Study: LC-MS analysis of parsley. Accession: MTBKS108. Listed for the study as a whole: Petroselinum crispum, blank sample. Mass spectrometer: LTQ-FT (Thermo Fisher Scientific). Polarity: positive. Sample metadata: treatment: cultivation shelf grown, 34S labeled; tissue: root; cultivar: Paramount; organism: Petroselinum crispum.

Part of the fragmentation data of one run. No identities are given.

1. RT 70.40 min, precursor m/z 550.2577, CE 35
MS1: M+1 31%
> 403.323 = 999
> 421.129 = 76
> 475.274 = 80

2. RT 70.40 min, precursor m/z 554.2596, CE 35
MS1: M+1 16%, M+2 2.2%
> 405.296 = 343
> 406.327 = 759
> 407.323 = 999
> 424.200 = 69
> 425.242 = 63
> 478.514 = 69
> 479.318 = 92

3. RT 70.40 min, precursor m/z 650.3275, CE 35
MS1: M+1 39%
> 225.070 = 102
> 274.026 = 58
> 317.082 = 62
> 329.216 = 114
> 341.194 = 165
> 375.246 = 754
> 401.347 = 76
> 418.276 = 178
> 504.396 = 82
> 521.246 = 999
> 575.474 = 95
> 632.467 = 46

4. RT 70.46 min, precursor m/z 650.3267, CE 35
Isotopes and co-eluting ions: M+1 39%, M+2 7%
> 191.242 = 42
> 225.017 = 129
> 274.186 = 46
> 317.127 = 58
> 329.054 = 131
> 333.320 = 41
> 341.302 = 167
> 375.284 = 903
> 401.396 = 105
> 418.302 = 224
> 446.171 = 43
> 504.395 = 73
> 520.611 = 143
> 521.294 = 999
> 575.362 = 151

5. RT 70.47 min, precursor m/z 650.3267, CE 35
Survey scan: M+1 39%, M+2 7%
> 225.107 = 100
> 271.132 = 49
> 317.178 = 61
> 329.163 = 128
> 341.196 = 162
> 342.307 = 40
> 375.228 = 661
> 376.352 = 127
> 401.302 = 75
> 418.218 = 147
> 446.255 = 43
> 504.397 = 56
> 521.271 = 999
> 522.269 = 206
> 575.340 = 99

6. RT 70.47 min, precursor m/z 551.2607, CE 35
> 403.333 = 999
> 404.323 = 229
> 421.144 = 112
> 475.297 = 71

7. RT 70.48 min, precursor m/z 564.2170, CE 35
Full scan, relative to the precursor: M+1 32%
> 246.996 = 52
> 266.271 = 42
> 271.120 = 70
> 272.279 = 226
> 293.144 = 66
> 369.181 = 58
> 384.244 = 999
> 385.256 = 271
> 417.312 = 66
> 443.236 = 52
> 461.253 = 130
> 462.305 = 51
> 471.281 = 46
> 489.267 = 887
> 490.283 = 243
> 520.334 = 40
> 546.373 = 221
> 547.366 = 77

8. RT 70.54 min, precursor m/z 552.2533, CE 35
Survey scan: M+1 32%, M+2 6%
> 405.262 = 999
> 423.206 = 88
> 477.357 = 81

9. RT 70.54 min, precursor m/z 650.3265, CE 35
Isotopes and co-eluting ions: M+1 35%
> 191.137 = 61
> 225.114 = 123
> 274.072 = 45
> 311.115 = 40
> 317.129 = 62
> 329.118 = 132
> 341.187 = 172
> 375.226 = 876
> 383.220 = 41
> 401.318 = 81
> 418.315 = 161
> 446.335 = 59
> 504.449 = 91
> 520.709 = 196
> 521.353 = 999
> 575.398 = 131
> 632.441 = 56

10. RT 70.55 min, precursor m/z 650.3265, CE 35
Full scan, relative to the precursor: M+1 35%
> 225.161 = 98
> 271.180 = 76
> 274.224 = 41
> 317.052 = 58
> 329.190 = 86
> 341.246 = 126
> 375.217 = 628
> 376.305 = 113
> 401.310 = 73
> 418.224 = 150
> 419.368 = 41
> 446.113 = 46
> 504.369 = 66
> 519.314 = 54
> 521.253 = 999
> 522.296 = 204
> 575.331 = 76

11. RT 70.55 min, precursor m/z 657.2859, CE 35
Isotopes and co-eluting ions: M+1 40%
> 573.405 = 233
> 603.302 = 74
> 620.670 = 41
> 621.394 = 246
> 639.237 = 999

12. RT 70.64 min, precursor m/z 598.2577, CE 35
> 491.304 = 91
> 566.317 = 999

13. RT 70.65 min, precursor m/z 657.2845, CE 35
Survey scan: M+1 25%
> 573.369 = 240
> 603.431 = 90
> 621.313 = 320
> 639.254 = 999

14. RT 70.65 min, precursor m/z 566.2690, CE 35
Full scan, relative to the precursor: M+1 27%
> 271.083 = 41
> 385.248 = 83
> 419.278 = 999
> 437.313 = 56
> 477.230 = 84
> 490.240 = 68
> 491.284 = 124
> 548.371 = 64

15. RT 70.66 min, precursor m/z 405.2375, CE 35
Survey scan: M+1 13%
> 130.110 = 61
> 193.229 = 50
> 217.060 = 191
> 225.156 = 252
> 242.307 = 128
> 258.265 = 74
> 259.187 = 100
> 267.159 = 68
> 276.285 = 112
> 300.297 = 85
> 302.326 = 63
> 342.349 = 69
> 359.315 = 106
> 360.334 = 53
> 369.276 = 414
> 370.350 = 267
> 377.445 = 47
> 387.263 = 999
> 388.300 = 773

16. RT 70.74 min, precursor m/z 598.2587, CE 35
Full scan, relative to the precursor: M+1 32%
> 491.312 = 92
> 566.309 = 999

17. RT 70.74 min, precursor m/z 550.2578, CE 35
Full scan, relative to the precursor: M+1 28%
> 403.318 = 999
> 421.174 = 69
> 475.289 = 103

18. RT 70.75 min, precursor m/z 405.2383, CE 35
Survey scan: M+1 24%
> 130.034 = 49
> 193.093 = 52
> 217.109 = 107
> 225.162 = 244
> 242.183 = 79
> 258.264 = 71
> 259.205 = 69
> 267.104 = 46
> 276.211 = 95
> 341.245 = 44
> 342.357 = 81
> 359.247 = 120
> 360.296 = 51
> 369.304 = 392
> 370.338 = 242
> 377.367 = 59
> 387.298 = 999
> 388.297 = 619

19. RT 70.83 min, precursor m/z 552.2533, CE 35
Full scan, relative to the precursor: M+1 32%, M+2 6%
> 405.318 = 999
> 406.296 = 271
> 423.160 = 97
> 477.274 = 118
> 534.338 = 57

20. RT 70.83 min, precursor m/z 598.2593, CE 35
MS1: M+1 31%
> 491.298 = 84
> 566.307 = 999

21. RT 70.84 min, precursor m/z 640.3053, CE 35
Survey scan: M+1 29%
> 404.693 = 91
> 405.302 = 999

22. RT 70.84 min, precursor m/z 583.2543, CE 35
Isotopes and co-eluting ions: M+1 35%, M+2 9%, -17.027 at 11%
> 280.237 = 90
> 304.157 = 168
> 342.237 = 55
> 358.333 = 50
> 366.236 = 79
> 374.289 = 75
> 384.274 = 66
> 402.271 = 999
> 403.311 = 179
> 404.397 = 52
> 509.091 = 162
> 510.325 = 107
> 511.408 = 56
> 521.393 = 74
> 523.494 = 48
> 539.423 = 118
> 547.384 = 47
> 555.422 = 172
> 565.437 = 233
> 566.405 = 90
> 567.367 = 115
> 568.378 = 140

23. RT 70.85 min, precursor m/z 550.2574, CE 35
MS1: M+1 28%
> 403.287 = 999
> 421.213 = 96
> 475.270 = 134
> 532.440 = 61

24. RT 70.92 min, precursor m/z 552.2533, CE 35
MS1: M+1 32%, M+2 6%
> 405.306 = 999
> 423.203 = 77
> 477.280 = 161
> 534.300 = 85

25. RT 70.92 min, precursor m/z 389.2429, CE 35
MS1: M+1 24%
> 129.919 = 242
> 141.983 = 157
> 158.990 = 999
> 183.994 = 300
> 372.106 = 187

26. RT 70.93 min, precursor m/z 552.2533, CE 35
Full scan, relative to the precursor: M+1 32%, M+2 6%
> 372.309 = 41
> 405.312 = 999
> 406.330 = 358
> 423.185 = 117
> 477.282 = 156
> 478.384 = 62
> 534.398 = 105
> 535.350 = 41

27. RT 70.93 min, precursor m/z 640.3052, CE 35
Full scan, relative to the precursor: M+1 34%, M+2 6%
> 405.254 = 999

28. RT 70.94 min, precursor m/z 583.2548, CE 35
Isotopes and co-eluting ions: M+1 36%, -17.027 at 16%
> 280.207 = 87
> 304.228 = 202
> 342.240 = 50
> 356.365 = 45
> 358.256 = 42
> 366.342 = 55
> 374.369 = 53
> 384.281 = 60
> 402.247 = 999
> 403.324 = 120
> 404.305 = 54
> 509.526 = 87
> 510.385 = 74
> 511.382 = 78
> 521.382 = 69
> 523.400 = 49
> 539.419 = 118
> 555.413 = 143
> 565.454 = 278
> 566.422 = 78
> 567.349 = 124
> 568.331 = 143

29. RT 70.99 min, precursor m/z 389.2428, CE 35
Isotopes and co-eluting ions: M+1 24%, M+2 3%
> 129.991 = 251
> 141.977 = 186
> 158.984 = 999
> 184.090 = 286
> 372.257 = 119

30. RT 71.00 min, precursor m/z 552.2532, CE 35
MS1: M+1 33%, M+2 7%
> 405.278 = 999
> 423.053 = 85
> 477.301 = 175
> 534.316 = 82

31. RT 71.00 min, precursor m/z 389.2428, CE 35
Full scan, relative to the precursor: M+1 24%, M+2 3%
> 130.008 = 243
> 141.986 = 149
> 158.992 = 999
> 160.032 = 81
> 184.018 = 270
> 372.138 = 165

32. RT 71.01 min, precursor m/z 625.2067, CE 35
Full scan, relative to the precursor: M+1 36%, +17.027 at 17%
> 241.190 = 57
> 299.228 = 278
> 311.148 = 54
> 327.138 = 68
> 351.171 = 356
> 379.269 = 53
> 403.390 = 158
> 404.332 = 96
> 405.423 = 74
> 447.387 = 66
> 469.265 = 71
> 477.317 = 999
> 478.164 = 232
> 487.186 = 505
> 489.402 = 67
> 495.267 = 65
> 503.335 = 53
> 549.346 = 132
> 581.517 = 57
> 596.924 = 57
> 606.714 = 381
> 607.546 = 652

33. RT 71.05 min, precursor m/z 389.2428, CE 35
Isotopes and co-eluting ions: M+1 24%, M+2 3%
> 130.007 = 235
> 142.026 = 145
> 158.983 = 999
> 184.010 = 299
> 372.169 = 124

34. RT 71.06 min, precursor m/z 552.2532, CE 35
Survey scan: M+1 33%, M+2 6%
> 405.274 = 999
> 423.082 = 68
> 477.298 = 116
> 534.319 = 59

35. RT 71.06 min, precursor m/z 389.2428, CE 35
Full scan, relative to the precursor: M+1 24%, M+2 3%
> 130.014 = 265
> 130.974 = 51
> 141.962 = 150
> 159.034 = 999
> 160.109 = 164
> 183.999 = 266
> 185.111 = 77
> 372.270 = 96
> 373.221 = 72

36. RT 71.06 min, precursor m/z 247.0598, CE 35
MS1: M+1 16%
> 232.024 = 999

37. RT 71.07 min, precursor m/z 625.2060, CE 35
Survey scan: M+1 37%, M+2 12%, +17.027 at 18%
> 299.183 = 94
> 351.122 = 147
> 401.180 = 68
> 403.453 = 104
> 457.491 = 115
> 468.724 = 58
> 476.796 = 154
> 477.460 = 999
> 478.435 = 211
> 486.694 = 103
> 487.396 = 167
> 495.104 = 65
> 505.208 = 139
> 513.464 = 63
> 521.591 = 59
> 560.559 = 86
> 578.457 = 106
> 581.635 = 64
> 589.240 = 76
> 593.317 = 68
> 606.461 = 280
> 607.303 = 433

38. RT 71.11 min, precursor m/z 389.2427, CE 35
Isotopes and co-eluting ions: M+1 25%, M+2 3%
> 130.008 = 248
> 141.962 = 149
> 158.977 = 999
> 159.998 = 144
> 184.007 = 277
> 185.077 = 51
> 372.250 = 106
> 373.311 = 75

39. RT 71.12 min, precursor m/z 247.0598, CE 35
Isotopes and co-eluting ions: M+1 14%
> 232.009 = 999

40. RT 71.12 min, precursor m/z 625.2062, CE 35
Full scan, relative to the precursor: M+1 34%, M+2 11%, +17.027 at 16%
> 351.242 = 78
> 382.296 = 45
> 403.483 = 72
> 405.469 = 63
> 443.176 = 52
> 460.259 = 52
> 477.283 = 999
> 478.520 = 203
> 487.215 = 300
> 495.571 = 54
> 504.135 = 42
> 560.967 = 53
> 579.172 = 70
> 581.378 = 51
> 593.422 = 92
> 606.386 = 137
> 607.324 = 608
> 609.300 = 49

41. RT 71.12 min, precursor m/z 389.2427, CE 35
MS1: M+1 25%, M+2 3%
> 129.993 = 266
> 131.044 = 105
> 131.979 = 40
> 141.982 = 144
> 142.990 = 74
> 158.972 = 999
> 160.015 = 452
> 161.053 = 125
> 184.034 = 216
> 185.019 = 164
> 186.089 = 50
> 221.166 = 43
> 373.204 = 155
> 374.192 = 81

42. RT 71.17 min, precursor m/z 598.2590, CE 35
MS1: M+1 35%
> 523.467 = 69
> 566.322 = 999

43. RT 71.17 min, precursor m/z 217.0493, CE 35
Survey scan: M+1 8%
> 161.052 = 78
> 173.125 = 109
> 188.989 = 523
> 202.011 = 999

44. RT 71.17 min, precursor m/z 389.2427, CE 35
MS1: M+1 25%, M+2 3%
> 129.991 = 257
> 130.972 = 110
> 141.951 = 155
> 143.090 = 70
> 158.985 = 999
> 160.004 = 521
> 161.030 = 127
> 183.980 = 216
> 185.012 = 170
> 186.091 = 66
> 373.237 = 153
> 374.271 = 103

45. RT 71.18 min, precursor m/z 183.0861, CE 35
> 68.965 = 51
> 129.022 = 115
> 146.971 = 656
> 164.953 = 999

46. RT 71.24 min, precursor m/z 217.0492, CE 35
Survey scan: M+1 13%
> 161.030 = 63
> 173.079 = 142
> 188.982 = 317
> 201.995 = 999

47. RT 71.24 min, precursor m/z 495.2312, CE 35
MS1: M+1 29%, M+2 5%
> 217.137 = 248
> 243.124 = 117
> 253.104 = 112
> 277.248 = 87
> 366.105 = 999
> 477.284 = 95
> 478.326 = 49

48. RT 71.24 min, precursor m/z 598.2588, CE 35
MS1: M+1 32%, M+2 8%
> 523.428 = 61
> 566.341 = 999

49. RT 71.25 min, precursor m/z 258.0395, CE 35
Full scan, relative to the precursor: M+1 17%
> 132.967 = 124
> 142.959 = 100
> 145.041 = 133
> 145.982 = 92
> 146.965 = 105
> 170.094 = 79
> 179.191 = 102
> 197.137 = 81
> 211.149 = 180
> 212.022 = 113
> 215.029 = 74
> 216.224 = 140
> 216.960 = 175
> 221.150 = 98
> 230.068 = 137
> 239.185 = 999
> 240.232 = 686
> 241.198 = 119
> 242.141 = 147
> 243.240 = 93
> 246.062 = 287
> 251.138 = 360

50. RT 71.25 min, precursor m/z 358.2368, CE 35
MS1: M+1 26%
> 130.990 = 46
> 149.907 = 41
> 176.176 = 47
> 180.012 = 56
> 194.196 = 55
> 208.067 = 321
> 215.115 = 72
> 216.205 = 47
> 217.986 = 92
> 220.161 = 103
> 232.194 = 49
> 260.235 = 63
> 270.314 = 70
> 286.251 = 43
> 294.309 = 130
> 296.293 = 224
> 302.278 = 64
> 312.256 = 235
> 314.323 = 999
> 316.291 = 536
> 330.330 = 180
> 340.242 = 651

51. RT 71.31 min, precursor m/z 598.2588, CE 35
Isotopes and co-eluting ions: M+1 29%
> 522.866 = 41
> 523.489 = 51
> 566.325 = 999

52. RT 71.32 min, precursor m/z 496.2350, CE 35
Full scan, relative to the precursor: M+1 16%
> 217.032 = 298
> 243.168 = 104
> 253.109 = 124
> 277.147 = 63
> 366.144 = 999
> 367.251 = 286
> 477.307 = 77
> 478.286 = 94

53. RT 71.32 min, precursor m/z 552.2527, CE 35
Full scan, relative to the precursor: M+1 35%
> 405.273 = 999
> 406.297 = 427
> 423.165 = 123
> 477.278 = 66
> 478.320 = 41

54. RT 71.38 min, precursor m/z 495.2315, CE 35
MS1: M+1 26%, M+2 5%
> 217.044 = 270
> 243.233 = 118
> 253.197 = 122
> 277.120 = 94
> 366.084 = 999
> 477.303 = 76
> 478.289 = 52

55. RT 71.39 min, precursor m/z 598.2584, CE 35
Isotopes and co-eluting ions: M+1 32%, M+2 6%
> 523.335 = 68
> 566.380 = 999
> 567.360 = 277

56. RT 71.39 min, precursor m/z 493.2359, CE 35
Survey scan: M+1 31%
> 217.142 = 268
> 243.156 = 126
> 251.062 = 124
> 275.164 = 69
> 364.210 = 999
> 475.361 = 111
> 476.264 = 56

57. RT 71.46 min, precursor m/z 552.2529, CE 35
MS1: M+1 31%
> 405.290 = 999
> 423.312 = 63
> 477.328 = 75

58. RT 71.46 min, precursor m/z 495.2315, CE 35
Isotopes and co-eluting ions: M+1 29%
> 217.057 = 309
> 218.034 = 54
> 243.154 = 99
> 244.108 = 46
> 253.141 = 130
> 277.198 = 69
> 366.149 = 999
> 367.171 = 362
> 477.300 = 98
> 478.319 = 84

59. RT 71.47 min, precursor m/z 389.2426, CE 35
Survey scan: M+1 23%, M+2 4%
> 129.977 = 270
> 141.986 = 164
> 159.042 = 999
> 184.056 = 303
> 260.218 = 420
> 372.380 = 432

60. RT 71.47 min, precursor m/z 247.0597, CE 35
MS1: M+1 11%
> 231.998 = 999

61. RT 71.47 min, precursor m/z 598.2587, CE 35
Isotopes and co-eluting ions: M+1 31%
> 523.383 = 53
> 566.357 = 999
> 567.334 = 228

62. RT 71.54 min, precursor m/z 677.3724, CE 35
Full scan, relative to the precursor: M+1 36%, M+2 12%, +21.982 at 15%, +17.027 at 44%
> 328.166 = 187
> 391.352 = 205
> 392.287 = 197
> 425.476 = 155
> 434.479 = 338
> 452.080 = 246
> 465.362 = 172
> 523.369 = 197
> 526.331 = 194
> 545.333 = 169
> 547.329 = 189
> 560.626 = 218
> 580.620 = 281
> 618.487 = 271
> 633.329 = 199
> 638.999 = 393
> 641.187 = 355
> 641.875 = 205
> 644.931 = 164
> 658.704 = 999
> 659.625 = 586
> 660.962 = 210

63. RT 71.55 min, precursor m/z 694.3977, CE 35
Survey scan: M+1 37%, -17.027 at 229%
> 316.868 = 299
> 372.365 = 347
> 433.427 = 354
> 434.431 = 485
> 447.873 = 340
> 455.877 = 420
> 486.352 = 457
> 513.699 = 346
> 520.177 = 343
> 526.463 = 310
> 542.640 = 301
> 560.251 = 292
> 564.396 = 553
> 567.394 = 358
> 595.333 = 524
> 629.401 = 439
> 648.389 = 299
> 659.365 = 298
> 662.122 = 424
> 672.260 = 532
> 676.013 = 999
> 676.771 = 588
